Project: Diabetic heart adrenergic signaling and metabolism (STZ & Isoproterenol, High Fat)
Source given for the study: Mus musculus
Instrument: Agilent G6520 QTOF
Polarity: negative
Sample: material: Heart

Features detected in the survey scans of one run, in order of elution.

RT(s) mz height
1643 339.017 6.3e2
1643 299.802 6.3e2
1644 463.096 1.2e3
1644 280.964 1.0e3
1644 587.082 9.1e2
1644 358.862 7.6e2
1644 644.931 7.4e2
1645 446.239 9.1e2
1645 304.154 9.0e2
1645 335.889 8.5e2
1645 580.935 7.2e2
1645 1121.979 6.6e2
1645 278.140 6.3e2
1646 311.097 1.2e3
1646 448.251 1.1e3
1646 445.260 1.1e3
1646 593.102 1.1e3
1646 302.912 9.8e2
1646 699.353 9.0e2
1646 136.881 7.9e2
1646 487.142 6.6e2
1647 280.968 9.9e2
1647 539.119 7.9e2
1647 984.954 7.7e2
1647 365.208 6.6e2
1647 486.236 6.4e2
1648 515.253 8.9e2
1648 513.274 7.2e2
1648 451.285 6.9e2
1649 353.181 8.6e2
1649 663.322 8.5e2
1649 350.840 7.8e2
1649 297.804 7.5e2
1650 335.883 1.1e3
1650 380.887 8.4e2
1650 193.043 7.3e2
1650 397.205 7.0e2
1651 98.944 6.6e2
1652 714.155 1.0e3
1652 361.170 9.7e2
